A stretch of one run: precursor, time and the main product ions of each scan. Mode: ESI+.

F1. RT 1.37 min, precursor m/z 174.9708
strong (over 50%): [106.9989 116.0045 146.0066]
medium (10 to 50%): [97.9945 125.0068 136.9994 137.9995 138.9478 147.0039 156.9627 174.9715]
weak (up to 10%): [88.0539 98.9859 107.9958 109.1056 112.9708 116.9959 118.0013 124.0263 126.0047 133.9780 134.9762 142.9683 143.9767 152.9857 158.1149 158.1466 158.9673]

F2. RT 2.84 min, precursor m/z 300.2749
strong (over 50%): [300.2777]
medium (10 to 50%): [263.7292]
weak (up to 10%): [108.9641 119.0865 140.1430 156.1454 159.0387 171.1250 192.0554 198.2025 205.0586 209.1431 220.1032 222.0858 222.1214 223.1252 237.2253 242.9832 257.2431 261.1181 276.0000 281.0656 283.0981 283.2019 292.2700 297.2007 297.3448 298.3066]

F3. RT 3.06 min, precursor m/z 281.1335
strong (over 50%): [281.1347]
medium (10 to 50%): [205.1311 279.1906]
weak (up to 10%): [58.0452 107.9793 124.0459 143.0726 146.0111 170.1082 180.0329 180.1157 183.0822 193.0965 201.0961 202.1219 204.0990 216.0612 221.0486 221.0752 223.0919 224.1696 237.2066 242.0654 249.2653 257.1289 261.1034 263.1092 263.1338]

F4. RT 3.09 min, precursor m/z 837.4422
strong (over 50%): [430.2201]
medium (10 to 50%): [303.1190 431.2219]
weak (up to 10%): [139.0072 160.0014 174.0928 182.9962 271.0917 288.9177 304.1276 309.0863 373.1400 394.2219 430.3552 432.1607 432.2245 432.3031 435.1665 445.2051 446.1983 449.2267 450.9771 470.7248 531.1156 601.3328 675.4526 807.0565]

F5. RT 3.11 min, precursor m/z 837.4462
strong (over 50%): [430.2182]
medium (10 to 50%): [303.1158 425.1028 431.2210 432.1707 432.2265]
weak (up to 10%): [171.2212 236.1688 304.1339 327.1466 332.1842 352.1442 432.2856 434.8842 437.2158 439.1823 446.1930 453.2031 466.5281 472.1638 474.9054 478.0901 479.1569 653.7386 660.3864 693.0865 728.1871 756.3893]

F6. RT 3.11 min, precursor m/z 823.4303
strong (over 50%): [416.2045 430.2188]
medium (10 to 50%): [303.1186 417.2086 431.2195]
weak (up to 10%): [145.1035 150.0894 162.0545 184.9778 208.1167 223.1250 247.0331 286.1401 304.1273 395.3766 417.8906 418.2092 425.1643 432.2234 433.1877 555.2355 673.6639 681.7158 698.8150 701.8753 729.0521 731.9194 748.8541]

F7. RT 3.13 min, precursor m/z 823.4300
strong (over 50%): [416.2041 430.2190]
medium (10 to 50%): [303.1206 417.2054 431.2218]
weak (up to 10%): [142.9632 157.1042 197.1362 203.0626 204.1133 287.1240 302.9861 304.1177 331.0569 380.3447 388.1751 399.8056 405.1803 418.2129 419.2025 422.1900 426.2278 430.1693 432.1745 432.2118 554.3165 754.8026 768.4247]

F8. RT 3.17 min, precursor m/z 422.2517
strong (over 50%): [422.2521]
medium (10 to 50%): [114.1286 389.1949]
weak (up to 10%): [107.0465 109.1011 131.0516 171.0493 180.0410 186.0566 200.0925 205.0918 213.0845 225.0258 234.0842 243.0978 249.1114 263.0884 268.1763 271.0930 275.9931 277.1011 289.1172 315.1552 318.1338 343.2320 375.1427 389.2306 419.2300]

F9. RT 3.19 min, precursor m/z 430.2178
strong (over 50%): [430.2199]
medium (10 to 50%): [303.1191]
weak (up to 10%): [100.1157 146.0641 160.1324 185.0563 191.1022 203.0666 207.1499 217.0426 235.1330 247.1302 257.1802 272.1710 275.1243 298.1003 304.1240 305.1275 309.0793 310.1300 331.1136 333.0773 333.6769 353.1758 381.1449 382.7826 411.2001 428.2274]

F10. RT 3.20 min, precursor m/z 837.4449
strong (over 50%): [430.2198]
medium (10 to 50%): [303.1188 431.2232]
weak (up to 10%): [304.1230 432.2256]

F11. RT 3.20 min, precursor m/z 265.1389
strong (over 50%): [265.1397]
weak (up to 10%): [104.0124 105.0686 109.0991 119.0845 129.0704 130.9973 131.0838 134.9425 135.1159 145.1059 150.1284 157.1018 167.1027 177.1340 192.1105 200.9551 215.1000 215.1262 217.1511 219.0971 230.1604 237.0781 239.0589 239.8967 247.0520 263.1248 263.1599]

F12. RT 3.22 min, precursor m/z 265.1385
strong (over 50%): [265.1392]
medium (10 to 50%): [91.0560]
weak (up to 10%): [93.0688 101.9521 105.0706 133.1037 135.0927 145.1010 147.0809 163.1155 171.0779 171.9851 173.0910 175.1526 177.1259 181.0225 188.0874 199.0045 212.9567 231.1864 231.9422 238.9941 242.1584 249.1737 254.0488 257.0460 260.1443 263.1153]

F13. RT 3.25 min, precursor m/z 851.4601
strong (over 50%): [303.1218 430.2184 444.2334]
medium (10 to 50%): [304.1225 317.1292 431.2222 432.2270 445.2368 446.1963]
weak (up to 10%): [115.1322 137.1128 197.0689 199.0746 222.0558 302.8611 404.8715 408.2305 433.2307 433.2748 446.2367 447.1884 448.2465 476.0290 507.6070 535.8087 577.3577 623.2923 639.0179]

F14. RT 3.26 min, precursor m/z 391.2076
strong (over 50%): [103.0512 142.9393 389.1804]
medium (10 to 50%): [105.0705 119.0736 132.1043 147.1171 182.1703 187.1196 192.0607 193.1213 194.9678 204.0791 209.1082 210.1111 246.1172 254.1883 260.1441 264.1238 269.1483 277.0852 287.1035 295.1280 321.1049 333.8583 335.1105 355.0106 361.1648]

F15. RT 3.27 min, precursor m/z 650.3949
strong (over 50%): [241.0678 650.3987]
medium (10 to 50%): [210.1467 242.0730 368.1695 369.1687 385.0017 495.2623]
weak (up to 10%): [156.1379 165.0713 175.1081 211.1571 217.0779 243.1416 243.9491 267.0696 305.1941 339.1786 341.0837 359.2314 471.1397 476.1862 496.2831 532.3552 554.3311 600.8403 616.7317 636.1343]

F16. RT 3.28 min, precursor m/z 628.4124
strong (over 50%): [328.1755]
medium (10 to 50%): [173.0804 301.2484 329.1781]
weak (up to 10%): [74.0044 98.1046 100.1108 101.0239 150.9710 156.1355 157.1407 174.0821 201.0726 203.1025 207.1016 302.2554 326.2091 327.8817 330.1489 330.1784 344.1620 364.1560 430.2252 433.2258 444.2286 449.9425 494.9081 543.8138]

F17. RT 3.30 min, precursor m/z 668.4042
strong (over 50%): [668.4085]
medium (10 to 50%): [210.1487 259.0778 368.1667 386.1781 495.2720 650.3972]
weak (up to 10%): [98.8889 141.0305 159.0234 182.1547 212.1522 241.0670 242.0749 245.0792 259.1314 277.0860 321.1735 338.1548 355.2629 387.1754 430.2235 432.2284 600.7433 620.3731 622.9164 665.3483 666.3920]

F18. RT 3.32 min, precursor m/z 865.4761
strong (over 50%): [444.2344]
medium (10 to 50%): [317.1352 445.2379]
weak (up to 10%): [109.0618 110.0305 201.0569 206.0832 245.1164 290.1440 303.1273 317.1836 318.1340 319.1414 325.1915 352.1670 371.1438 391.2010 392.8680 430.2359 444.3225 446.2487 447.2363 461.2216 596.9827 642.7327 699.9633 772.1212 822.9899]

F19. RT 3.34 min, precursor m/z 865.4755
strong (over 50%): [444.2350]
medium (10 to 50%): [317.1352 445.2375]
weak (up to 10%): [318.1350 345.1274 446.2417 460.2050]

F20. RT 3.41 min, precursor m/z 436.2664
strong (over 50%): [436.2675]
medium (10 to 50%): [114.1270]
weak (up to 10%): [139.9544 144.0862 160.1347 165.0992 167.0356 191.0882 199.0297 204.9615 226.1168 227.0695 240.9921 245.1027 262.7961 275.1703 294.0349 308.1524 331.1508 333.1677 335.1397 342.0064 347.1605 401.2355 405.1239 409.3049 433.7348 433.8011]

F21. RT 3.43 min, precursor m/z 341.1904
strong (over 50%): [221.1135 223.1279 341.1909]
medium (10 to 50%): [153.0518 195.0978 207.0928 209.1212 224.1332 239.0096 265.1420 265.1802 267.1182 295.1545 305.1701 307.1932 308.1901]
weak (up to 10%): [132.0907 139.0729 152.0829 165.0492 166.1007 179.0672 185.1320 239.1326 249.1083 278.0039 300.9281 306.1956]

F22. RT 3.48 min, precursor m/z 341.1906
strong (over 50%): [221.1138 223.1290]
medium (10 to 50%): [163.0752 195.0991 196.1317 222.1166 224.1335 228.0489 265.1763 339.1745 341.1941]
weak (up to 10%): [81.0262 143.0849 181.1005 187.0030 197.1085 212.1398 226.1413 239.0910 261.0219 262.1615 273.1310 280.0890 283.9060 295.1475 307.1985 309.6749 339.0750]

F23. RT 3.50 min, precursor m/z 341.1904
strong (over 50%): [223.1295]
medium (10 to 50%): [221.1146 224.1310 265.1763 341.1924]
weak (up to 10%): [107.0446 151.0714 151.1056 153.0545 163.0827 173.8593 177.0864 179.0705 180.1695 180.9638 181.1194 184.0668 187.1090 193.0775 194.0827 194.1551 195.0943 215.0593 220.1798 229.0357 233.1141 270.0934 307.1999]

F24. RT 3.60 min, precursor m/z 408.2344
strong (over 50%): [408.2389]
medium (10 to 50%): [100.1100]
weak (up to 10%): [82.8746 83.0523 101.1135 146.0375 159.0334 172.0398 183.0283 191.0359 191.0662 193.1573 223.0535 228.1655 248.2042 265.0919 292.9334 301.2629 303.1451 306.0631 313.1703 319.1140 323.1839 334.1893 345.0831 351.1696 365.1316 385.1689]

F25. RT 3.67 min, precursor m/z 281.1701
strong (over 50%): [121.0625 235.1287 281.1711]
medium (10 to 50%): [122.0648 166.0949 194.1249 207.0985 236.1341 263.1618 264.1654 279.1859]
weak (up to 10%): [125.0172 139.1176 151.0737 154.9191 165.0845 167.0995 180.1160 181.0810 189.0442 191.1435 195.0974 205.0814 221.1164 237.0690 246.1519 265.1709 279.1227]

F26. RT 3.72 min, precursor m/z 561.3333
strong (over 50%): [303.1534]
medium (10 to 50%): [229.0789 285.1398 301.1703 304.1540 305.1591]
weak (up to 10%): [103.9861 131.0088 173.0546 187.0644 215.0476 217.0759 230.1093 231.1009 251.0823 257.1057 264.1729 281.1694 289.2124 301.1436 311.2038 318.0492 318.1379 325.1915 328.1666 411.2046 456.2340 559.2916]

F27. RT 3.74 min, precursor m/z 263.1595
strong (over 50%): [263.1605]
medium (10 to 50%): [229.0764]
weak (up to 10%): [123.0815 148.1088 149.0769 152.0662 161.0001 162.9455 163.0370 184.0286 187.0655 201.0512 201.0851 205.0815 206.1947 207.1675 209.1000 217.0868 220.0735 227.0999 227.1689 229.0116 235.0881 239.0976 260.2473 261.1341 261.2422]

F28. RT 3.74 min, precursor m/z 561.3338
strong (over 50%): [303.1548]
medium (10 to 50%): [145.0222 229.0819 285.1421 304.1562 327.1556 559.2837]
weak (up to 10%): [116.9936 165.0381 178.0970 188.0713 195.1072 197.1308 212.1214 215.0739 216.1026 217.0789 230.0944 257.1133 259.0639 276.1192 279.6993 288.9146 305.1637 341.1132 403.1960 410.2015 427.2027]

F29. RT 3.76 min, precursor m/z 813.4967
strong (over 50%): [229.0740 247.0855 279.1263 297.1389 315.1472 555.3213]
medium (10 to 50%): [199.0643 211.0652 225.0722 230.0795 239.0930 243.0885 257.1030 275.1170 280.1310 285.1413 298.1439 307.1650 313.1303 316.1553 333.1529 371.1794 422.2518 451.2376 453.2459 479.2715 519.3124 556.3235]

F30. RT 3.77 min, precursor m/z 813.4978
strong (over 50%): [229.0749 555.3175]
medium (10 to 50%): [211.0621 225.0756 247.0829 257.1070 275.1131 279.1260 280.1280 297.1342 298.1367 315.1451 383.1710 451.2328 556.3214]
weak (up to 10%): [212.0667 217.0780 223.0622 227.0907 230.0751 239.0922 281.1364 282.1404 303.1521 313.1286 316.1488 452.2333 519.2978]

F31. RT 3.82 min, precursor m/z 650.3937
strong (over 50%): [650.4028]
medium (10 to 50%): [141.0140 210.1476 225.0800 241.0675 243.0867 368.1637 370.1775 373.1598 389.1908 390.2571 479.2815 495.2608 604.3391 605.2951]
weak (up to 10%): [155.0060 168.1037 190.8797 212.1534 232.1312 275.1017 297.1359 323.1240 368.2279 374.1293 390.1945 393.1382 648.3881]

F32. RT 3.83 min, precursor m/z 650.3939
strong (over 50%): [650.3972]
medium (10 to 50%): [156.1355 210.1476 241.0663 242.0752 355.2541 368.1700 389.1931 390.1973 495.2690 648.3801]
weak (up to 10%): [130.0832 141.0139 161.0229 193.0277 196.0871 217.0809 249.0522 273.0816 285.1465 310.1689 369.1776 373.1639 390.2705 412.1173 430.2277 647.3430 647.3826]

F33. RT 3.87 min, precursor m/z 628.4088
strong (over 50%): [328.1746]
medium (10 to 50%): [100.1129 156.1393 301.2470 326.1577 327.1703 329.1815]
weak (up to 10%): [101.0238 146.1364 157.1418 171.0661 173.0784 201.0775 211.1570 221.1347 233.0714 263.1676 300.1890 302.2432 303.1526 314.0153 328.7579 330.1836 331.1720 341.1755 374.0403 381.2150 391.1732]

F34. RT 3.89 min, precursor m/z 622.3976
strong (over 50%): [213.0719 622.4017]
medium (10 to 50%): [157.1469 210.1490 301.2471 326.1589 340.1731 353.2090 467.2676 620.3914]
weak (up to 10%): [100.1098 145.0835 156.1383 165.0177 171.0730 214.0800 225.0743 230.0731 254.1000 306.1822 319.1683 322.1657 333.1612 338.1586 341.3780 377.2474 495.2582 540.9869]

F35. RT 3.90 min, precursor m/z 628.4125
strong (over 50%): [328.1736]
medium (10 to 50%): [156.1367 173.0793 301.2463 326.1573 329.1778]
weak (up to 10%): [100.1106 101.0234 145.0466 171.0615 171.1355 199.0582 201.0742 223.0584 271.8726 292.7604 298.1639 301.1772 302.2476 329.2312 330.1797 331.1842 332.8815 350.8311 438.2157 532.0937 535.3620 569.7134]

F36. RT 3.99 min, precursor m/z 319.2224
strong (over 50%): [317.1336]
medium (10 to 50%): [243.1447 251.1737]
weak (up to 10%): [148.1234 149.0963 157.1024 161.0557 169.0536 171.1198 177.1341 189.1648 190.9345 199.1059 200.1098 203.1391 222.0889 225.0799 233.1536 253.1997 263.1743 264.3185 281.0791 281.1855 294.9337 302.2178 303.1493 317.2104 319.2257]

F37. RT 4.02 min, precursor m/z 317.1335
strong (over 50%): [317.1354]
medium (10 to 50%): [299.2025]
weak (up to 10%): [46.9193 117.0840 118.0751 131.0475 133.0992 134.0679 141.0682 142.0771 143.0835 145.1032 151.1119 155.0852 180.1107 189.1291 197.0943 197.1363 201.1207 203.1390 209.0654 215.1526 245.1475 271.2122 272.2065 289.2142 300.2035 315.2019]

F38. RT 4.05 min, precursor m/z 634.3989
strong (over 50%): [634.4042]
medium (10 to 50%): [210.1454 225.0739 226.0741 232.1307 632.3897]
weak (up to 10%): [156.1405 241.0698 258.9134 289.0635 302.1459 303.1493 309.2267 322.9772 344.1638 344.3670 352.1736 353.1775 365.1979 377.2038 437.2049 443.3011 479.2740 481.2336 483.9051 552.6971 555.2242 602.1537]

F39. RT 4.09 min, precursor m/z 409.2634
strong (over 50%): [409.2666]
medium (10 to 50%): [309.2174]
weak (up to 10%): [131.0840 137.0315 140.9501 156.0857 156.9947 162.0879 165.1225 169.0251 173.1357 177.0281 177.1261 180.9959 209.0856 211.0588 213.0064 225.1724 253.0772 261.1515 283.9561 310.2148 330.9016 331.3761 341.2456 387.9678 391.1379 407.1807]

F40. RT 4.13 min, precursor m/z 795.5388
strong (over 50%): [409.2662]
medium (10 to 50%): [309.2122 410.2660]
weak (up to 10%): [188.9812 197.1363 210.1402 227.0818 237.0077 252.9082 268.9626 271.0918 310.2228 346.1196 347.0793 377.1261 393.2307 395.1868 407.6964 409.1882 410.1717 411.0912 423.2255 425.2465 492.1797 546.1140 701.3325 726.7487 791.4142]

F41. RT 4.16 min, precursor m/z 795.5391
strong (over 50%): [409.2668]
medium (10 to 50%): [309.2169 410.2705]
weak (up to 10%): [178.0808 227.0967 237.9308 310.2171 381.2109 408.2711 409.1885 409.2220 411.2725 412.1167 423.0943 451.2942 453.2031 546.9048 547.2120 553.1644 609.1918 699.9308 716.2858 723.7521 746.6444]

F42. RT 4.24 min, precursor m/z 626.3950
strong (over 50%): [326.1580]
medium (10 to 50%): [100.1110 156.1367 171.0658 301.2490 327.1589]
weak (up to 10%): [99.0086 136.9732 157.1418 172.0679 199.0524 200.2335 210.1495 226.9558 249.1493 261.1116 268.1700 270.8362 288.9203 299.1681 300.1410 302.2511 312.1753 313.1940 318.2371 453.2627 455.0441 548.7731]

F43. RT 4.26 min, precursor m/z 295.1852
strong (over 50%): [221.1138 235.1287 293.2071 295.1870]
medium (10 to 50%): [107.0442 121.0602 194.1234 207.0988 222.1161 277.1819]
weak (up to 10%): [109.0846 153.0987 170.8386 177.1268 210.0305 214.9395 217.1218 224.1266 234.1139 236.1341 247.0958 249.1430 251.1958 261.1865 275.2057 278.2098 279.1767 293.1643]

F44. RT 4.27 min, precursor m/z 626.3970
strong (over 50%): [326.1589]
medium (10 to 50%): [171.0643 199.0593 210.1464 327.1603 328.1714]
weak (up to 10%): [60.0842 99.0066 100.1097 122.9291 143.0937 156.1374 157.1373 172.0688 189.8057 191.1462 211.1512 249.0394 298.1654 301.2468 326.2509 340.9108 355.1949 367.8646 389.1013 453.2643 461.7813 491.9059]

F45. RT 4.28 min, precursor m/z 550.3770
strong (over 50%): [550.3825]
medium (10 to 50%): [141.0528]
weak (up to 10%): [143.0611 156.1405 166.0805 168.0975 178.0803 178.1160 196.0996 200.1605 207.9706 208.1342 250.1432 268.1532 281.1994 282.8773 286.1472 295.1892 317.1767 323.1454 378.1670 409.2495 462.0966 471.2135 473.0645 486.1677 507.1241 528.2397]

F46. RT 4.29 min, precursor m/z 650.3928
strong (over 50%): [648.3798 650.3983]
medium (10 to 50%): [156.1331 210.1499 211.1526 225.0765 239.0515 240.0572 241.0658 348.1397 366.1541 368.1701 370.1801 409.2657 495.2683]
weak (up to 10%): [99.0116 99.0314 117.0733 135.0513 141.0463 242.0733 245.1009 367.1510 375.2157 376.2303 424.0043 434.8225 497.1693]

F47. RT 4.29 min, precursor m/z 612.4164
strong (over 50%): [312.1794]
medium (10 to 50%): [100.1125 156.1385 185.0801 210.1468 313.1827 316.1734 329.1678]
weak (up to 10%): [138.1311 146.1148 158.0890 161.0785 207.0130 227.1570 250.1339 283.3160 284.1743 284.1978 310.1618 311.6675 315.1841 340.0188 386.8319 443.2676 452.1536 463.1644 583.3623 610.9133]

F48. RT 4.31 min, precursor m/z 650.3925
strong (over 50%): [648.3837 650.3988]
medium (10 to 50%): [210.1504 239.0526 241.0679 368.1692 369.1711]
weak (up to 10%): [141.0197 191.0639 211.1492 247.1274 248.1140 328.1811 348.1501 352.1711 353.1838 366.1512 367.1551 376.0875 381.2196 401.1366 413.1767 494.2534 540.0940 563.7906 569.3478 579.1923 604.7892]

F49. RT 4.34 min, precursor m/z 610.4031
strong (over 50%): [312.1806]
medium (10 to 50%): [122.8916 156.1351 185.0781 210.1485 313.1809 314.1891]
weak (up to 10%): [100.1128 155.0703 157.1418 165.0840 166.0880 183.0663 239.1267 284.1875 289.1310 301.2447 306.6698 309.1599 333.6843 337.0997 341.2013 441.2497 444.6637 473.1377 497.2798 506.9309 513.5443]

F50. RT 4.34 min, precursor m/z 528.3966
strong (over 50%): [228.1593]
medium (10 to 50%): [100.1121 156.1345 200.1611 229.1622 301.2476]
weak (up to 10%): [101.1160 108.0291 132.9899 157.1069 165.1122 195.0738 198.9738 201.1636 228.1990 230.1676 237.1456 258.2795 259.1439 260.0803 290.1269 302.2453 313.1835 321.1945 382.0315 402.0815 412.1493 463.0998]

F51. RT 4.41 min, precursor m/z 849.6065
strong (over 50%): [327.1850 579.3915]
medium (10 to 50%): [291.1633 309.1753 315.1901 328.1893 580.3921 581.4034]
weak (up to 10%): [165.0251 197.0525 207.1558 222.1004 287.1104 292.1667 293.1645 310.1754 310.2139 329.1922 345.1890 350.1933 466.3000 487.1100 561.3694 564.3284 576.5165 595.2421 677.3312 784.1234]

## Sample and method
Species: Cyanobacteria
Mass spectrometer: maXis
Preparation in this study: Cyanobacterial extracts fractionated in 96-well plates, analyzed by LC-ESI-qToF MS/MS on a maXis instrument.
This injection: method: LC-ESI-qToF MS/MS, maXis
Dataset: Cyanobacteria
